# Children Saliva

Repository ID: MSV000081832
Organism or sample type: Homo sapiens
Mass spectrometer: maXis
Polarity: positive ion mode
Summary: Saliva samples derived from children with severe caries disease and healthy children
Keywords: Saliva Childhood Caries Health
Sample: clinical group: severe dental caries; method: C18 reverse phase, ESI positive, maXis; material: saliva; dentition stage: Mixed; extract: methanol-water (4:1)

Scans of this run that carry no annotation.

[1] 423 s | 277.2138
110.0610	14
170.9571	11
232.0194	12
237.8263	10
243.9408	5
277.2164	100

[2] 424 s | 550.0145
166.9806	32
172.9596	36
175.9876	33
184.0744	25
215.9709	30
216.9563	35
280.0275	49
282.1208	32
309.1224	24
320.9912	23
332.7425	24
394.8605	31
454.1000	35
474.2104	24
482.0556	25
490.1246	29
526.9430	26
526.9941	100
527.5200	23
527.9994	30
538.5023	44
539.0053	26

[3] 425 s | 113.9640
90.9536	7
113.9636	100

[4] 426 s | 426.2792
141.0565	55
149.1322	60
165.0921	68
167.0553	29
184.0663	27
187.0059	42
196.9933	27
240.0761	30
254.0083	35
266.9015	28
276.2753	34
294.0004	52
316.0293	36
346.1646	32
346.1865	42
350.2014	51
360.2004	36
383.0684	28
391.3234	32
392.3865	49
411.8184	48
426.2834	100

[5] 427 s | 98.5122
77.9982	31
79.0012	79
82.9951	94
87.0047	67
87.0215	17
88.0053	100

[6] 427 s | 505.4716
97.1007	3
123.1184	7
124.1214	4
189.0206	3
219.0208	3
290.0512	5
307.2568	3
339.3392	3
364.3178	8
365.3198	4
366.3408	5
417.1436	3
430.3632	17
431.3766	4
432.3831	17
433.3975	4
459.2438	3
486.2314	5
503.2967	5
503.3438	3
503.4553	57
505.4731	100

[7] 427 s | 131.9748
89.9025	26
90.9031	56
113.9636	100
121.9632	41

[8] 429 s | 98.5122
82.9981	100
86.0072	97
87.0046	78
90.0081	64

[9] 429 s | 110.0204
87.0049	59
99.0094	29
99.9407	8
100.9418	11
110.0208	100

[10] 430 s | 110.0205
86.0052	63
87.0049	61
110.0187	100

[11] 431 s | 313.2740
123.0787	25
143.1026	29
145.9937	34
148.1882	13
158.9736	14
172.9581	23
196.8658	13
209.0309	25
231.0508	22
244.0273	23
247.2432	32
270.2653	23
274.8648	13
288.0490	19
299.1947	22
310.0028	17
311.1613	11
311.2541	20
311.3772	24
313.2762	100

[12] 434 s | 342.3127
86.0582	8
97.0648	9
100.0046	10
124.0139	8
125.0944	13
127.1130	11
135.1186	8
153.0938	10
237.1799	7
248.1658	7
248.2456	15
263.2395	20
265.2485	10
266.8886	8
280.1462	12
281.2495	12
282.2789	100
283.2841	30
296.9784	12
299.2296	7
302.8436	7
323.2828	13

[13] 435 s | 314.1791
101.9970	5
131.9726	6
133.0974	9
145.9903	38
146.9940	5
170.1132	7
213.2240	7
216.8757	11
220.0337	9
236.8291	7
241.8709	8
244.8476	5
249.8252	9
253.2014	7
255.2254	5
269.2899	6
292.8680	4
298.2436	6
309.9045	11
314.1776	100

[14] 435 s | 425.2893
120.9888	36
191.0165	20
265.2801	23
296.9709	20
298.1510	22
307.1966	84
310.2118	20
323.1406	28
329.1766	66
338.2589	26
353.2328	26
355.1934	21
360.1717	24
382.2008	24
385.2391	94
387.1359	25
389.2647	38
401.1805	32
403.7530	21
416.1572	20
423.2876	30
425.2908	100

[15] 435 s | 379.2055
116.9657	16
120.9948	98
127.1479	15
177.0602	16
179.0990	20
182.9489	15
203.0247	15
283.0766	17
293.1201	19
295.1340	55
297.1489	36
299.1513	19
307.1938	100
308.2044	21
315.1565	80
317.1662	38
321.2213	15
333.1684	48
356.1601	13
356.1882	22
363.2497	32
364.2524	17

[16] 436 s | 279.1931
85.0278	15
95.0863	15
113.1356	13
113.9601	11
123.1186	16
137.1336	14
149.0034	17
149.0251	23
150.0282	15
164.0231	11
177.1640	16
205.0925	17
207.9716	11
210.9307	10
219.9170	13
222.0990	12
237.2233	14
237.9366	7
261.1439	18
277.1636	8
277.2076	12
279.1951	100

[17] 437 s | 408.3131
86.0571	16
95.1151	20
113.0933	21
120.9998	24
157.0824	17
184.0720	100
185.0734	22
213.1597	15
225.2241	15
249.2419	18
264.2724	98
265.2641	18
277.1420	17
277.2255	15
279.2874	22
307.2057	20
308.1913	18
317.2171	16
350.8737	17
367.9011	14
368.1734	15
391.3461	19

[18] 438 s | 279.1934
135.1304	28
147.1190	69
156.9918	66
169.1448	75
177.1624	82
221.0108	14
247.2439	100
252.1512	52
257.9039	89
263.2405	77
266.9464	64
277.2081	51
279.1946	74

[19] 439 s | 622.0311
167.0358	8
169.2035	6
184.0779	12
201.0619	6
229.9190	6
233.9033	7
253.1998	5
261.1104	6
282.2650	6
288.9307	5
289.9445	5
290.9188	5
291.8744	5
343.2741	6
349.9645	5
374.0179	5
477.9869	9
481.7962	5
602.0881	6
603.7311	5
605.3494	6
622.0328	100

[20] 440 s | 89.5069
77.9988	29
78.2779	3
86.5054	20
87.0040	100
87.5064	6

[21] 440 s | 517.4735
86.1088	3
97.0641	2
107.0856	3
123.1203	5
177.1394	2
193.0035	3
207.1015	3
225.0730	2
287.0165	2
313.2722	3
378.3294	4
385.3121	2
398.3817	2
402.3511	3
442.3747	3
443.3607	4
444.3840	18
445.4003	4
488.9305	2
515.3004	3
515.4574	17
517.4723	100

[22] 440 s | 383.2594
132.9986	11
164.1599	20
169.0878	17
195.0654	17
195.2138	12
207.1345	16
263.1944	17
285.2553	13
314.1783	11
321.1583	9
325.2906	10
329.1841	12
337.1631	10
338.2018	13
343.2628	9
366.2975	12
367.2728	11
367.3278	10
381.2215	19
381.2574	19
381.3378	21
383.2605	100

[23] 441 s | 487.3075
96.0881	13
122.9962	17
126.1026	11
164.1539	12
187.0192	11
195.0950	11
236.0415	12
237.1176	17
246.1500	15
255.2236	12
285.0614	13
299.9674	12
326.2125	13
412.2297	11
437.3213	15
448.1552	12
459.2762	14
460.2718	17
472.3844	11
484.3321	11
485.2357	15
487.3094	100

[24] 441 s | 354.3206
97.0464	20
97.0998	12
114.0665	13
127.0893	15
136.9878	13
183.1602	16
191.0909	13
200.8694	14
235.2374	13
251.2628	16
273.2588	19
295.2782	14
301.2899	15
313.2852	12
314.2990	18
327.2285	12
331.3028	94
332.3026	48
337.2774	14
338.3350	14
339.2481	13
354.3190	100

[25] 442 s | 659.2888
181.1576	15
228.1259	15
229.0698	16
264.1323	14
271.2477	18
283.1912	17
313.1491	15
336.0042	13
341.1081	11
356.9405	14
399.2007	12
420.0843	11
433.1027	12
470.2901	11
538.9346	22
549.7123	19
581.8703	12
595.0071	13
621.2844	11
621.7518	11
657.4182	12
659.2822	100

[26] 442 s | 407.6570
113.1302	10
147.1169	12
148.1194	7
163.0356	7
169.0118	7
175.0861	8
184.0722	100
185.0751	11
189.9713	8
191.0622	8
264.2698	51
281.0514	9
304.1949	8
325.9803	7
327.1527	6
346.2164	7
369.3876	7
370.3738	9
373.9460	6
387.2989	7
388.1375	8
390.9031	7

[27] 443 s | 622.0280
184.0697	10
243.9432	5
252.9367	7
265.1632	6
270.9216	5
271.8621	5
276.9244	6
283.1499	6
311.9389	5
321.2309	8
323.2166	15
331.9398	5
332.1711	7
411.2092	9
450.2382	6
478.0053	5
513.8494	6
540.0276	8
584.8758	5
620.4496	6
620.4972	9
622.0255	100

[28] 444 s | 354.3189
99.0611	14
111.1147	15
123.0800	11
147.0925	18
173.9454	12
180.9076	10
191.0858	52
191.1196	18
203.1877	10
211.8760	11
230.8785	14
245.1644	20
255.2302	15
257.8824	12
275.1820	11
295.2679	23
297.0904	11
313.2957	33
331.3033	69
332.3058	28
347.7543	11
354.3202	100

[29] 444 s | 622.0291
107.0834	6
123.0830	6
226.9949	9
267.9454	9
269.9431	6
310.0700	7
312.1316	6
321.2410	19
322.2391	8
331.9510	8
349.2764	6
365.2497	10
385.1729	8
393.9626	13
399.2681	7
425.3130	7
446.8132	7
468.1912	7
476.0155	6
483.1936	6
581.2499	7
622.0304	100

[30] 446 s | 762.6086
86.0960	9
124.9963	10
166.0674	11
183.0629	9
184.0733	100
185.0747	22
274.9991	9
294.8868	9
295.9990	9
326.8106	8
399.1049	11
404.2998	10
435.0047	8
439.3576	8
459.2784	9
465.1912	8
506.3472	8
595.9196	10
726.7004	10
737.4003	11
759.6296	9
762.6024	59
